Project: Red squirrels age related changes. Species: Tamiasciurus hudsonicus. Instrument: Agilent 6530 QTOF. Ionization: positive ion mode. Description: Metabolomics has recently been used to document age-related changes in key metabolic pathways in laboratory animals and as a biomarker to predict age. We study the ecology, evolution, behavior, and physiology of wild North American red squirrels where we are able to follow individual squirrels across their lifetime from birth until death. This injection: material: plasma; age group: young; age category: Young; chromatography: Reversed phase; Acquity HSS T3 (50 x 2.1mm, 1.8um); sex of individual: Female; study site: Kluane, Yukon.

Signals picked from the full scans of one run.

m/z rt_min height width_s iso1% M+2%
398.327 20.71 8.4e3 5 28 -
357.276 20.71 4.6e3 5 35 -
335.222 20.71 3.9e3 12 - -
300.290 20.72 7.9e3 5 - -
289.158 20.74 4.3e3 3 - -
443.242 20.75 1.7e4 5 27 -
291.194 20.75 5.1e3 5 26 -
567.164 20.75 4.0e3 4 36 -
269.213 20.75 3.3e3 6 - -
167.013 20.77 3.8e3 42 - -
279.164 20.80 1.3e4 3 19 -
397.224 20.80 3.8e3 5 29 -
149.024 20.81 4.7e3 4 - -
299.204 20.81 3.1e3 4 29 -
338.239 20.83 3.8e3 13 - -
373.230 20.84 3.4e3 9 31 -
555.321 20.86 3.2e3 3 35 -
211.109 20.87 5.3e3 4 - -
468.327 20.87 5.0e3 6 - -
335.126 20.88 2.0e4 5 19 -
313.144 20.88 6.1e3 5 24 -
605.413 20.88 5.3e3 4 35 -
299.257 20.88 4.8e3 4 - -
335.213 20.88 4.7e3 4 - -
281.247 20.89 1.3e4 4 22 -
389.230 20.89 4.6e3 5 - -
850.523 20.91 5.9e3 7 - -
936.164 20.91 3.2e3 4 - -
937.212 20.92 1.4e4 4 - -
937.477 20.92 9.9e3 5 - -
937.689 20.92 6.2e3 4 - -
939.678 20.92 4.1e3 5 - -
850.431 20.93 7.8e3 7 - -
279.161 20.97 1.4e4 3 - -
447.313 20.97 1.4e4 4 32 -
541.372 20.97 1.1e4 3 - -
205.086 20.97 8.8e3 4 14 -
149.023 20.97 7.2e3 4 - -
579.297 20.97 3.9e3 3 - -
915.597 20.97 3.1e3 2 91 -
469.295 20.98 1.4e4 5 32 -
429.300 20.98 3.1e3 5 37 -
454.295 20.99 4.3e3 5 32 -
293.210 21.02 4.1e3 17 25 -
323.203 21.04 5.0e3 5 - -
305.247 21.07 4.3e3 5 19 -
935.273 21.07 4.1e3 2 - -
385.223 21.08 1.0e4 4 23 -
389.232 21.08 3.2e3 6 - -
345.239 21.09 5.5e3 4 - -
972.608 21.09 3.3e3 3 - -
378.241 21.09 1.3e4 4 27 -
239.165 21.09 1.2e4 2 13 -
197.190 21.09 6.1e3 4 15 -
381.264 21.11 4.9e3 4 29 -
302.305 21.11 3.5e3 3 20 -
424.343 21.13 3.5e3 5 - -
874.136 21.16 7.6e3 3 - -
873.726 21.17 1.6e4 4 - -
873.941 21.17 1.3e4 6 - -
401.233 21.19 7.6e3 5 30 10
308.222 21.24 3.2e3 5 29 -
253.215 21.24 3.9e3 6 22 -
333.203 21.24 3.3e3 4 29 -
421.258 21.25 3.4e3 5 31 -
455.312 21.25 3.2e3 4 - -
403.247 21.26 5.7e3 4 24 -
442.317 21.27 3.4e3 14 - -
357.277 21.28 1.1e4 4 - -
476.280 21.28 4.1e3 4 41 -
265.177 21.29 1.4e4 4 16 -
301.218 21.29 1.2e4 4 26 -
183.174 21.29 9.0e3 5 20 -
540.366 21.29 8.7e3 4 32 -
317.214 21.29 7.4e3 5 33 -
243.195 21.29 6.7e3 5 23 -
281.247 21.29 1.1e4 4 20 -
673.463 21.29 6.7e3 3 44 -
299.258 21.29 4.9e3 4 20 -
309.205 21.30 9.7e3 4 21 -
269.211 21.30 5.1e3 4 - -
358.275 21.30 3.5e3 4 28 17
411.309 21.32 1.4e4 4 26 -
371.324 21.34 5.9e3 4 28 -
373.274 21.35 4.2e3 4 24 -
413.268 21.36 1.7e4 3 27 9
427.283 21.38 6.3e3 4 30 -
223.133 21.39 5.0e3 4 - -
482.310 21.40 7.4e3 16 38 -
468.311 21.41 8.3e3 4 38 12
492.312 21.42 3.6e3 3 - -
436.285 21.42 3.3e3 4 - -
293.209 21.45 1.5e4 4 - -
395.276 21.45 3.4e3 3 - -
335.220 21.46 1.1e4 9 23 -
255.232 21.46 8.9e3 4 - -
370.294 21.46 7.4e3 4 31 -
317.210 21.46 3.7e3 9 - -
367.246 21.46 3.5e3 4 - -
269.209 21.47 1.1e4 4 16 -
247.227 21.47 3.3e3 4 - -
452.313 21.48 4.0e3 4 - -
369.259 21.49 3.8e3 4 - -
429.263 21.50 3.4e3 5 - -
414.358 21.50 3.2e3 3 - -
289.180 21.51 8.1e3 4 22 -
225.185 21.51 6.7e3 4 18 -
395.250 21.51 3.9e3 3 - -
337.236 21.52 8.1e3 24 23 -
408.311 21.52 6.6e3 4 - -
421.238 21.52 5.8e3 3 - -
249.185 21.52 4.3e3 5 - -
307.226 21.54 5.8e3 5 - -
427.282 21.54 1.2e4 4 28 -
493.359 21.54 9.1e3 3 30 -
561.378 21.54 4.2e3 7 - -
323.219 21.54 3.8e3 3 21 -
296.229 21.54 3.7e3 7 - -
471.376 21.54 3.2e3 2 - -
405.297 21.55 4.3e3 2 - -
633.411 21.55 3.8e3 5 46 -
743.484 21.55 3.1e3 3 - -
655.397 21.56 1.3e4 3 44 13
299.201 21.56 1.0e4 3 25 -
777.401 21.56 5.1e3 5 58 -
293.209 21.57 1.7e4 4 19 -
777.406 21.57 5.5e3 7 54 -
253.216 21.57 3.9e3 5 22 -
313.236 21.58 9.6e3 3 21 -
635.428 21.58 4.8e3 4 49 -
349.235 21.59 8.2e3 4 25 -
375.251 21.59 5.4e3 4 - -
447.274 21.59 5.4e3 9 - -
443.266 21.60 3.6e3 3 - -
141.959 21.61 1.1e4 32 - -
577.407 21.62 7.1e3 4 39 -
535.292 21.62 4.6e3 4 30 -
301.216 21.63 1.4e4 7 21 -
539.430 21.63 1.2e4 3 33 -
405.263 21.63 3.3e3 3 - -
253.631 21.64 5.6e3 3 - -
343.226 21.65 1.3e4 4 21 -
287.236 21.65 7.1e3 4 24 -
357.261 21.65 4.9e3 3 28 -
304.240 21.65 4.5e3 4 - -
503.336 21.65 3.4e3 4 42 -
303.232 21.65 3.3e3 8 - -
496.310 21.65 3.2e3 3 - -
440.315 21.66 1.2e4 4 26 8
462.297 21.66 5.1e3 4 41 17
387.254 21.67 6.9e3 4 37 -
173.132 21.67 3.3e3 5 - -
341.210 21.68 1.1e4 7 23 -
269.227 21.68 7.3e3 4 27 -
289.180 21.68 4.0e3 3 - -
126.981 21.68 3.8e3 31 - -
255.232 21.69 4.0e3 4 - -
325.216 21.69 1.3e4 3 24 -
285.223 21.69 6.1e3 7 24 -
455.280 21.70 1.2e4 5 31 18
399.238 21.70 7.8e3 5 - -
369.159 21.70 3.5e3 4 - -
313.237 21.71 1.3e4 4 24 -
278.639 21.71 1.0e4 4 36 -
309.237 21.71 5.9e3 3 21 -
330.264 21.71 5.4e3 3 - -
433.292 21.71 3.3e3 4 - -
293.209 21.72 1.3e4 4 21 -
351.188 21.72 1.2e4 4 26 -
237.186 21.72 1.1e4 3 18 -
337.231 21.72 6.5e3 5 - -
327.250 21.72 3.2e3 5 - -
513.324 21.74 4.0e3 4 39 -
211.205 21.74 3.2e3 3 - -
489.319 21.74 3.1e3 5 - -
239.164 21.75 1.2e4 3 14 -
476.280 21.75 1.0e4 3 - -
389.303 21.75 9.3e3 3 36 -
371.293 21.75 8.8e3 4 - -
261.146 21.75 5.8e3 3 - -
385.242 21.75 5.0e3 4 - -
516.312 21.75 3.9e3 7 - -
267.217 21.75 3.3e3 3 - -
477.291 21.75 3.2e3 2 - -
99.969 21.76 4.9e3 23 - -
494.324 21.77 9.7e3 6 - -
431.278 21.77 6.9e3 5 - -
372.307 21.77 4.6e3 3 - -
403.249 21.77 3.3e3 6 29 -
351.247 21.78 1.0e4 9 22 -
323.228 21.78 7.3e3 2 - -
516.307 21.78 4.3e3 8 - -
287.222 21.79 6.3e3 5 - -
311.218 21.79 3.7e3 3 - -
397.308 21.79 3.6e3 2 - -
158.998 21.79 3.5e3 31 - -
199.169 21.79 1.7e4 3 13 -
427.283 21.79 1.4e4 4 36 -
111.117 21.79 1.0e4 3 11 -
577.404 21.79 5.3e3 4 37 -
